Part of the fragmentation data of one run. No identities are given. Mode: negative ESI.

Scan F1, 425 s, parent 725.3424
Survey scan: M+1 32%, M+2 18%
MZ        I(rel)
126.9051  35
284.1552  30
725.3348  100

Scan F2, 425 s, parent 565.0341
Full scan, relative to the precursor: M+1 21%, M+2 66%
MZ        I(rel)
126.9055  100
227.0344  69
256.2377  65
491.0837  52
527.0665  54
531.0520  68

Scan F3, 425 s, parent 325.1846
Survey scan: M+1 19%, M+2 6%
MZ        I(rel)
183.0141  14
325.1844  100

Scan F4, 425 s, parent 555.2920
MZ        I(rel)
225.0083  3
475.3456  8
476.3465  2
555.2841  100

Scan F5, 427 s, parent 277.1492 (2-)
MZ        I(rel)
277.1496  100
278.6508  8
457.3380  12
472.5662  6

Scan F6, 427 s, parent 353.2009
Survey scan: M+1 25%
MZ        I(rel)
353.1990  100

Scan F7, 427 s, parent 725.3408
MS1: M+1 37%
MZ        I(rel)
126.9060  100
725.3451  71

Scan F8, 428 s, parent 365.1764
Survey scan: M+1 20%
MZ        I(rel)
325.1851  100

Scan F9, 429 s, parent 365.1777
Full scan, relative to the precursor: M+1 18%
MZ        I(rel)
219.0887  61
279.0509  45
325.1778  100

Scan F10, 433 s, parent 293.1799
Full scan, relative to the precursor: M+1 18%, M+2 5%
MZ        I(rel)
293.1808  100

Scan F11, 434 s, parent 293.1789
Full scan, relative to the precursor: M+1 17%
MZ        I(rel)
221.1536  24
236.1090  21
293.1768  100

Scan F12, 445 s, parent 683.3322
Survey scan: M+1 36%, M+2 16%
MZ        I(rel)
126.9049  34
683.3317  100

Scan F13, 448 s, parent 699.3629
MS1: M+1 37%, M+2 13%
MZ        I(rel)
126.9060  26
339.2009  9
397.1341  19
699.3643  100

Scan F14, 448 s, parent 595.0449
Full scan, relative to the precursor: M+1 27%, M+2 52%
MZ        I(rel)
116.9250  18
126.9054  57
301.2174  100
485.1219  27
487.1196  27
523.0873  46
557.0676  26
559.0706  24
595.0452  85

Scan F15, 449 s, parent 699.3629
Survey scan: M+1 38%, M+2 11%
MZ        I(rel)
221.0635  8
255.2369  8
339.1942  9
397.1346  18
653.3729  13
699.3632  100

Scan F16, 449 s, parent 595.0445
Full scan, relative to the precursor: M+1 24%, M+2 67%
MZ        I(rel)
126.9055  71
253.0906  33
301.2183  100
521.0970  49
523.0850  29
557.0814  32
559.0666  71
561.0700  30
593.0479  27
595.0485  86

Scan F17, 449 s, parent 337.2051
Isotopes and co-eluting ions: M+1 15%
MZ        I(rel)
297.0075  15
337.2068  100

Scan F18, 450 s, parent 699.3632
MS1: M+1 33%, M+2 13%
MZ        I(rel)
126.9045  22
397.1367  28
398.1392  11
419.1169  13
483.2564  11
699.3656  100

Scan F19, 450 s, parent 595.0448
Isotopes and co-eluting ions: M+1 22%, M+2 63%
MZ        I(rel)
126.0258  14
257.2279  15
301.2173  100
559.0694  54
560.0862  22
561.0685  16
595.0449  74

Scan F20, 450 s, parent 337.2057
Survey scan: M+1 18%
MZ        I(rel)
337.2076  100

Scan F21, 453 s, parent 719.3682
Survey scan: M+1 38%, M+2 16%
MZ        I(rel)
719.3677  100

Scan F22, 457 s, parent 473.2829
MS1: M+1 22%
MZ        I(rel)
126.9054  21
473.2821  100

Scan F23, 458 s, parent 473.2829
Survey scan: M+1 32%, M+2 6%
MZ        I(rel)
473.2834  100

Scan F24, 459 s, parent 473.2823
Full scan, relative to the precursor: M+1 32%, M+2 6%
MZ        I(rel)
126.9042  17
473.2841  100

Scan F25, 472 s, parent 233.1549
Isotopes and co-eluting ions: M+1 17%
MZ        I(rel)
233.1541  100

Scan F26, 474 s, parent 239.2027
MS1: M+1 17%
MZ        I(rel)
221.0678  100
239.2018  52

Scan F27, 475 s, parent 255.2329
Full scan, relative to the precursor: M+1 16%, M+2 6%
MZ        I(rel)
206.0365  19
255.2331  100

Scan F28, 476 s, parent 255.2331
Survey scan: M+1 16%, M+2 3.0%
MZ        I(rel)
255.2335  100

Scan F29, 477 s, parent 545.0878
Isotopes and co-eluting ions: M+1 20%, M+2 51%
MZ        I(rel)
471.1358  100

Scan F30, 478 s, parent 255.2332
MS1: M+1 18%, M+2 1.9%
MZ        I(rel)
255.2333  100

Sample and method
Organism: Asparagopsis taxiformis
Mass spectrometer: Bruker timsTOF
Preparation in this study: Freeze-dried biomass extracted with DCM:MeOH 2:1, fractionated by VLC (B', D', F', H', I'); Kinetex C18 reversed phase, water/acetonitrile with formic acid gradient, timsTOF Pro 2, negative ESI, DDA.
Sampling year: 2021
Time: Fall
Material: gametophyte thalli
Data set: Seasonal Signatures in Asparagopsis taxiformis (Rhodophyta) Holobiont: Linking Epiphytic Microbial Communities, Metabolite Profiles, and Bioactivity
